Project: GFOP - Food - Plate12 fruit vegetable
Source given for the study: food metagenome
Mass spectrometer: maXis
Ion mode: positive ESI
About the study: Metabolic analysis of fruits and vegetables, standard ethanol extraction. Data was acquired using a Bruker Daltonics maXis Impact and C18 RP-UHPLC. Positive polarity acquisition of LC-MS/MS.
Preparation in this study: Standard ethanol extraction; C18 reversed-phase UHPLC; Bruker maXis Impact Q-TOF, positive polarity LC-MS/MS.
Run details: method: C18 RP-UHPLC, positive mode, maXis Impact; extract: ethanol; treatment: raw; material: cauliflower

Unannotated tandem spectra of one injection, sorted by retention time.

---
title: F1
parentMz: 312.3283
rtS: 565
masses: [88.077, 130.124, 149.063, 310.312, 312.329]
heights: [11, 1, 1, 2, 100]

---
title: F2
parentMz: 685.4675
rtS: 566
masses: [123.121, 273.184, 291.197, 313.277, 339.288, 340.294, 347.194, 349.199, 350.206, 351.215, 405.227, 406.230, 407.250, 557.379, 561.493, 587.383, 587.470, 667.444, 682.477, 683.461, 685.469]
heights: [2, 2, 2, 4, 4, 2, 2, 13, 3, 3, 5, 3, 3, 2, 3, 2, 3, 2, 3, 9, 100]

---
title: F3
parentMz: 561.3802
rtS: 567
masses: [249.111, 250.116, 305.138, 310.311, 313.277, 314.280, 425.395, 561.381]
heights: [35, 3, 12, 3, 5, 2, 3, 100]

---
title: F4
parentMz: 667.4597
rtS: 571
masses: [109.103, 149.135, 277.212, 289.181, 291.192, 313.276, 317.211, 318.218, 319.220, 331.182, 333.208, 335.200, 335.230, 335.256, 337.273, 339.295, 351.211, 353.234, 373.239, 374.242, 389.225, 391.251, 409.256, 467.377, 468.375, 543.408, 663.474, 664.439, 664.488, 664.946, 665.364, 665.449, 665.496, 667.460]
heights: [1, 1, 1, 1, 1, 1, 11, 2, 1, 1, 4, 1, 1, 2, 1, 1, 2, 1, 9, 2, 2, 1, 1, 3, 1, 1, 1, 4, 10, 2, 1, 8, 13, 100]

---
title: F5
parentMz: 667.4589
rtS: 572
masses: [95.090, 109.100, 151.116, 227.131, 277.219, 313.274, 315.194, 317.212, 318.211, 331.188, 333.205, 334.209, 335.186, 335.219, 335.262, 336.224, 336.265, 337.275, 339.292, 351.219, 351.252, 353.232, 373.237, 374.241, 375.257, 389.235, 391.243, 408.246, 409.259, 467.375, 583.398, 663.482, 664.488, 664.944, 665.491, 667.459]
heights: [1, 1, 1, 1, 1, 2, 1, 11, 3, 2, 7, 2, 3, 3, 2, 1, 1, 1, 1, 2, 1, 1, 9, 3, 2, 2, 1, 1, 1, 3, 1, 2, 19, 2, 9, 100]

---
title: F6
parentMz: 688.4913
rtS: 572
masses: [95.088, 117.092, 151.147, 157.101, 186.122, 273.191, 313.203, 331.207, 337.278, 339.294, 347.186, 349.199, 350.206, 351.218, 381.232, 389.260, 390.256, 403.210, 405.226, 409.260, 447.299, 505.335, 561.486, 563.388, 563.502, 564.404, 564.507, 615.463, 621.417, 643.453, 647.502, 685.311, 685.471, 686.469, 688.487]
heights: [5, 5, 4, 4, 4, 4, 6, 8, 4, 10, 11, 46, 10, 9, 4, 7, 5, 7, 33, 5, 10, 8, 7, 9, 5, 5, 4, 4, 5, 4, 4, 5, 100, 42, 99]

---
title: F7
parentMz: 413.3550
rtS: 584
masses: [119.084, 143.063, 144.068, 147.117, 157.083, 161.072, 161.134, 162.075, 413.354]
heights: [5, 15, 22, 5, 7, 15, 5, 9, 100]

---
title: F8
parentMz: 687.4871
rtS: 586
masses: [275.207, 277.214, 313.278, 317.252, 332.225, 339.295, 349.200, 350.206, 351.219, 405.228, 406.230, 507.409, 559.408, 561.497, 563.500, 589.408, 684.462, 685.470, 687.487]
heights: [1, 1, 3, 1, 1, 2, 12, 2, 1, 7, 2, 1, 1, 2, 1, 2, 3, 7, 100]

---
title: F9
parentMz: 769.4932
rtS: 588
masses: [121.103, 149.135, 184.026, 184.074, 195.004, 239.240, 263.235, 307.228, 313.276, 314.284, 317.248, 335.266, 337.268, 373.272, 374.286, 469.283, 491.265, 492.265, 493.270, 519.298, 520.302, 575.508, 576.506, 577.522, 597.488, 599.479, 629.528, 630.517, 631.515, 641.446, 643.460, 647.429, 766.492, 767.460, 767.536, 769.493]
heights: [1, 1, 1, 13, 9, 1, 1, 1, 1, 1, 2, 1, 1, 3, 1, 1, 14, 5, 1, 7, 3, 1, 1, 1, 1, 1, 4, 2, 1, 1, 1, 1, 1, 1, 1, 100]

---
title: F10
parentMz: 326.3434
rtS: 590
masses: [284.296, 285.302, 324.327, 326.344]
heights: [31, 9, 23, 100]

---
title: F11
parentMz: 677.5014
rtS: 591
masses: [95.087, 271.173, 273.188, 291.201, 313.275, 314.281, 339.293, 365.232, 366.229, 369.333, 421.257, 523.365, 524.381, 549.488, 557.419, 558.430, 617.428, 656.474, 673.469, 674.471, 675.488, 677.501]
heights: [3, 2, 2, 2, 7, 3, 3, 12, 2, 2, 6, 14, 3, 3, 16, 4, 2, 2, 2, 22, 17, 100]

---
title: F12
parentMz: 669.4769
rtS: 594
masses: [107.087, 133.104, 147.119, 161.136, 184.078, 275.202, 313.274, 319.227, 333.204, 334.209, 335.226, 335.258, 337.279, 339.296, 375.250, 387.218, 389.233, 390.234, 417.234, 575.507, 585.420, 586.425, 622.034, 666.513, 667.415, 667.456, 669.476]
heights: [1, 3, 1, 2, 2, 1, 2, 1, 16, 2, 2, 2, 2, 4, 2, 2, 4, 1, 1, 3, 1, 1, 2, 3, 7, 11, 100]

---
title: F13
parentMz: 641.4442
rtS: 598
masses: [95.086, 109.102, 221.117, 255.157, 257.192, 273.183, 275.200, 313.277, 329.175, 330.182, 331.187, 332.195, 333.204, 349.243, 385.203, 386.207, 387.205, 389.233, 517.387, 518.394, 533.384, 534.387, 583.401, 638.468, 639.425, 639.661, 641.443]
heights: [1, 1, 1, 1, 1, 1, 1, 4, 17, 3, 3, 1, 2, 1, 12, 3, 1, 2, 1, 1, 5, 1, 1, 1, 1, 1, 100]

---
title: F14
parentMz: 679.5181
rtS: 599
masses: [87.046, 137.104, 289.182, 305.174, 313.278, 314.278, 340.361, 341.366, 343.187, 367.248, 368.249, 423.274, 505.357, 551.503, 617.440, 618.435, 676.491, 677.462, 677.965, 679.518]
heights: [2, 2, 5, 2, 4, 2, 7, 2, 2, 7, 3, 14, 4, 2, 4, 2, 4, 25, 4, 100]

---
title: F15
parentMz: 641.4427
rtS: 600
masses: [133.101, 148.999, 153.092, 203.136, 261.186, 271.172, 275.203, 289.180, 307.196, 313.274, 314.275, 329.177, 331.193, 333.205, 339.286, 363.220, 385.202, 387.209, 389.225, 517.392, 533.382, 535.410, 625.477, 627.468, 638.470, 639.471, 639.660, 641.444]
heights: [6, 4, 3, 3, 4, 4, 5, 41, 3, 15, 5, 19, 8, 11, 11, 7, 14, 4, 4, 21, 8, 3, 4, 9, 5, 4, 4, 100]

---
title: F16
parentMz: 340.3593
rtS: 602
masses: [88.077, 338.345, 340.359]
heights: [11, 4, 100]

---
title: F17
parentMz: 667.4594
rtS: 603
masses: [118.088, 311.297, 313.277, 317.210, 329.175, 331.183, 333.202, 335.218, 339.299, 385.202, 389.225, 559.395, 573.497, 664.442, 664.494, 665.434, 665.490, 667.458]
heights: [5, 6, 9, 4, 11, 4, 12, 6, 6, 8, 5, 7, 4, 6, 6, 15, 10, 100]

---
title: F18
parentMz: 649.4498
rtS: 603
masses: [275.205, 313.275, 315.195, 316.201, 333.203, 334.210, 335.219, 371.224, 389.225, 390.229, 645.477, 646.479, 647.487, 649.449]
heights: [3, 3, 18, 4, 4, 5, 3, 5, 3, 3, 6, 74, 41, 100]

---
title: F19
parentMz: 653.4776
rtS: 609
masses: [95.088, 303.232, 317.204, 319.223, 331.269, 335.256, 337.107, 373.238, 375.254, 613.477, 614.483, 650.451, 650.498, 651.465, 653.479]
heights: [2, 2, 3, 6, 4, 3, 2, 2, 3, 3, 2, 4, 4, 28, 100]

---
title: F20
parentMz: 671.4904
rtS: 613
masses: [133.102, 135.119, 155.009, 161.131, 241.198, 259.209, 313.275, 317.248, 331.193, 333.204, 334.212, 335.220, 335.261, 339.286, 389.232, 549.495, 571.474, 573.493, 575.507, 576.520, 599.428, 668.413, 668.462, 669.329, 669.470, 669.940, 671.491]
heights: [2, 2, 1, 2, 2, 4, 3, 1, 2, 12, 3, 2, 1, 3, 8, 2, 3, 3, 3, 2, 1, 3, 3, 1, 14, 3, 100]

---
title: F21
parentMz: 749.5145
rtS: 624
masses: [81.073, 135.118, 148.998, 149.132, 167.010, 184.075, 239.237, 261.223, 263.236, 311.258, 313.278, 335.262, 337.282, 465.237, 489.297, 563.523, 575.509, 576.510, 577.527, 600.503, 601.524, 602.523, 620.473, 621.490, 622.491, 623.506, 624.512, 625.522, 627.458, 627.536, 641.515, 746.491, 746.571, 746.852, 747.502, 749.515]
heights: [5, 5, 100, 5, 10, 37, 5, 5, 5, 4, 8, 6, 6, 6, 5, 4, 48, 24, 6, 5, 33, 17, 6, 16, 5, 56, 26, 10, 9, 7, 4, 18, 4, 6, 27, 91]

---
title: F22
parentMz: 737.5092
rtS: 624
masses: [109.101, 121.101, 135.119, 148.998, 183.043, 277.219, 304.266, 305.271, 335.261, 336.264, 465.239, 467.255, 587.512, 588.507, 589.523, 590.527, 595.475, 597.494, 598.497, 609.488, 610.495, 611.500, 612.493, 613.516, 615.538, 735.499, 737.513]
heights: [9, 7, 5, 62, 4, 4, 100, 17, 31, 5, 4, 4, 11, 5, 10, 6, 4, 20, 9, 24, 9, 24, 13, 10, 8, 35, 43]

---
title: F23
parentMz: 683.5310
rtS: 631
masses: [95.087, 109.102, 149.135, 175.149, 177.127, 179.143, 249.185, 303.270, 331.266, 332.270, 333.278, 335.261, 336.262, 349.279, 405.304, 423.314, 683.528]
heights: [4, 4, 3, 3, 3, 9, 3, 13, 100, 23, 8, 19, 4, 4, 8, 3, 52]

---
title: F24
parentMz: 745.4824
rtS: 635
masses: [95.089, 121.103, 123.117, 135.118, 148.998, 167.010, 195.004, 308.295, 313.269, 335.263, 337.280, 339.291, 465.242, 467.255, 571.473, 573.492, 575.509, 576.506, 597.488, 598.496, 599.498, 601.524, 602.530, 603.535, 615.538, 616.539, 619.472, 620.479, 621.488, 622.489, 623.504, 624.506, 742.532, 743.474, 743.590, 745.483]
heights: [4, 8, 4, 5, 100, 7, 24, 6, 4, 5, 4, 5, 12, 11, 4, 9, 22, 9, 17, 15, 7, 26, 8, 6, 4, 10, 54, 23, 13, 4, 20, 7, 5, 14, 5, 68]

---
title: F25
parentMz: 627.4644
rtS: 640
masses: [219.173, 275.202, 313.278, 315.195, 316.196, 339.293, 371.223, 372.229, 477.997, 479.991, 541.021, 542.014, 559.023, 560.027, 613.488, 624.038, 624.385, 624.507, 625.046, 625.313, 625.465, 625.950, 627.463]
heights: [4, 2, 3, 19, 4, 3, 10, 2, 2, 1, 1, 5, 1, 2, 2, 39, 3, 2, 7, 3, 5, 1, 100]

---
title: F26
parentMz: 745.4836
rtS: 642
masses: [95.088, 109.103, 121.102, 135.114, 148.999, 167.009, 183.038, 195.004, 261.217, 335.262, 465.242, 467.258, 549.494, 571.476, 572.476, 575.509, 576.510, 577.517, 597.493, 598.495, 599.501, 601.520, 602.521, 615.530, 616.538, 619.473, 620.479, 621.487, 623.507, 624.507, 742.545, 742.601, 743.018, 743.482, 743.542, 745.481]
heights: [6, 6, 5, 6, 100, 11, 7, 51, 4, 6, 6, 7, 5, 7, 4, 50, 30, 10, 19, 11, 7, 20, 9, 5, 15, 46, 28, 13, 28, 13, 5, 6, 6, 15, 7, 72]

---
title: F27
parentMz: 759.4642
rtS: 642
masses: [135.116, 137.131, 147.113, 148.999, 163.149, 183.042, 184.075, 239.239, 313.271, 317.247, 455.220, 465.242, 496.332, 533.425, 573.491, 574.493, 575.508, 576.509, 577.514, 589.526, 613.499, 615.542, 617.455, 618.459, 633.454, 634.457, 635.470, 636.469, 637.526, 638.523, 743.472, 744.474, 756.497, 756.995, 757.519, 759.461]
heights: [5, 5, 6, 43, 5, 16, 84, 7, 9, 7, 15, 5, 5, 8, 29, 9, 100, 28, 8, 9, 6, 8, 7, 5, 95, 40, 19, 5, 9, 6, 12, 6, 25, 11, 13, 63]

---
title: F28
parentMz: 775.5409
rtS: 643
masses: [101.075, 121.101, 127.018, 135.116, 148.995, 149.134, 183.045, 184.073, 201.060, 261.223, 263.243, 265.258, 313.276, 317.253, 335.259, 337.172, 337.276, 373.276, 374.280, 575.511, 587.510, 588.514, 589.524, 590.528, 591.530, 601.527, 602.531, 651.502, 652.502, 653.486, 772.514, 772.578, 773.551, 773.596, 775.539]
heights: [2, 1, 1, 2, 2, 2, 4, 22, 1, 2, 2, 1, 1, 7, 4, 1, 2, 6, 2, 3, 9, 3, 22, 10, 4, 4, 4, 7, 3, 3, 3, 4, 3, 3, 100]

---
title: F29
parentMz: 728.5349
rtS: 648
masses: [109.103, 121.100, 124.087, 135.118, 137.131, 147.118, 148.998, 183.042, 201.056, 261.224, 317.248, 335.262, 339.292, 341.304, 599.505, 600.507, 601.524, 602.527, 603.476, 603.527, 725.538, 726.523]
heights: [4, 4, 3, 5, 4, 3, 4, 9, 3, 7, 5, 6, 4, 6, 17, 4, 100, 38, 3, 7, 5, 3]

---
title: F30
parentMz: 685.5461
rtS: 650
masses: [97.102, 109.103, 137.134, 175.151, 177.128, 179.143, 303.270, 331.266, 332.268, 333.272, 337.277, 338.279, 349.275, 375.253, 405.304, 406.287, 406.317, 423.317, 431.279, 557.453, 561.479, 685.543]
heights: [3, 5, 3, 4, 3, 7, 15, 100, 25, 10, 17, 3, 7, 4, 13, 3, 4, 6, 4, 5, 4, 62]

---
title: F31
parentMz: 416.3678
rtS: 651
masses: [122.074, 150.068, 151.076, 152.080, 164.083, 177.092, 191.107, 205.124, 416.368]
heights: [3, 19, 100, 17, 3, 4, 20, 3, 32]

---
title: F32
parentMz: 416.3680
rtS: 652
masses: [122.074, 123.081, 150.068, 151.076, 152.081, 177.093, 191.107, 205.124, 416.367]
heights: [3, 5, 19, 100, 15, 5, 14, 3, 23]

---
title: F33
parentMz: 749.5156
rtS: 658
masses: [95.088, 121.103, 135.118, 148.998, 167.009, 175.149, 184.073, 261.225, 265.253, 313.273, 335.264, 337.275, 465.237, 467.254, 575.508, 576.513, 577.518, 578.532, 595.482, 598.497, 601.519, 602.524, 603.530, 619.481, 620.478, 621.494, 622.496, 623.444, 623.506, 624.511, 625.450, 625.517, 627.538, 746.485, 747.499, 749.516]
heights: [5, 10, 5, 100, 11, 5, 7, 7, 11, 9, 8, 5, 10, 4, 96, 34, 11, 5, 5, 6, 20, 9, 7, 5, 13, 16, 8, 6, 58, 37, 5, 9, 5, 31, 19, 97]

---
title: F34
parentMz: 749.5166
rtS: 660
masses: [81.073, 135.120, 148.998, 163.145, 167.010, 177.165, 184.072, 263.238, 265.254, 277.181, 311.264, 313.275, 335.260, 339.292, 465.245, 466.252, 467.261, 575.509, 576.516, 577.520, 578.525, 598.501, 601.526, 602.531, 603.523, 620.477, 621.488, 622.485, 623.507, 624.512, 625.474, 627.549, 641.525, 746.490, 747.492, 749.516]
heights: [4, 8, 100, 4, 13, 4, 12, 6, 8, 10, 6, 7, 6, 5, 8, 6, 4, 89, 37, 8, 9, 6, 22, 13, 4, 14, 15, 7, 62, 35, 5, 5, 6, 27, 12, 98]

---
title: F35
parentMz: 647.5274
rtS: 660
masses: [95.088, 145.101, 165.129, 191.142, 289.254, 313.277, 314.281, 317.250, 318.252, 373.277, 391.288, 644.505, 645.493, 647.529]
heights: [3, 4, 13, 4, 11, 16, 6, 100, 20, 3, 18, 4, 4, 28]

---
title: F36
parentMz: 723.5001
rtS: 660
masses: [95.086, 109.102, 119.088, 121.101, 123.119, 133.103, 135.119, 137.134, 148.998, 149.134, 167.010, 183.043, 239.235, 261.221, 263.241, 317.214, 317.247, 335.261, 337.275, 443.256, 467.257, 549.490, 550.496, 573.499, 575.508, 576.512, 595.476, 596.483, 597.490, 598.495, 599.506, 600.502, 601.524, 602.531, 721.483, 723.499]
heights: [4, 6, 4, 7, 3, 3, 4, 4, 82, 4, 8, 12, 3, 8, 6, 5, 4, 5, 7, 6, 11, 10, 4, 5, 26, 8, 14, 6, 100, 43, 19, 6, 53, 9, 13, 66]

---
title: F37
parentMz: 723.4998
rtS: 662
masses: [95.088, 107.087, 109.103, 121.102, 123.118, 133.102, 135.116, 137.134, 148.998, 149.135, 167.009, 183.042, 239.238, 261.224, 263.238, 264.242, 335.259, 337.276, 443.258, 467.261, 549.499, 550.493, 573.493, 575.509, 576.511, 577.517, 595.476, 596.486, 597.491, 598.493, 599.506, 600.509, 601.521, 602.529, 721.482, 723.502]
heights: [4, 5, 5, 6, 6, 4, 5, 4, 78, 4, 8, 9, 4, 8, 9, 4, 7, 5, 6, 6, 5, 4, 4, 28, 13, 6, 11, 5, 100, 36, 17, 5, 55, 11, 11, 78]

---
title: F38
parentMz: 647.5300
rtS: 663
masses: [219.176, 289.253, 313.277, 314.276, 317.250, 318.257, 335.262, 373.276, 391.289, 644.509, 647.530]
heights: [4, 16, 31, 6, 100, 18, 7, 4, 14, 5, 16]

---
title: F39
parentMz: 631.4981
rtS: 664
masses: [121.067, 219.176, 313.281, 319.228, 320.236, 375.249, 617.517, 628.608, 628.766, 629.432, 629.480, 629.561, 631.496]
heights: [3, 3, 2, 14, 4, 4, 3, 2, 3, 2, 6, 2, 100]

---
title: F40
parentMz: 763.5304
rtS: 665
masses: [123.120, 135.115, 137.132, 148.999, 150.002, 167.009, 184.078, 239.234, 261.223, 263.239, 313.274, 335.270, 337.279, 339.294, 465.244, 574.492, 575.509, 576.511, 577.516, 589.521, 590.526, 599.504, 615.541, 616.543, 617.542, 622.504, 634.461, 635.468, 636.472, 637.521, 638.518, 639.516, 719.470, 760.474, 761.481, 763.532]
heights: [4, 5, 4, 79, 3, 7, 5, 7, 4, 6, 5, 4, 4, 4, 5, 5, 100, 41, 9, 4, 7, 6, 17, 10, 3, 5, 3, 30, 25, 44, 17, 4, 7, 3, 19, 64]
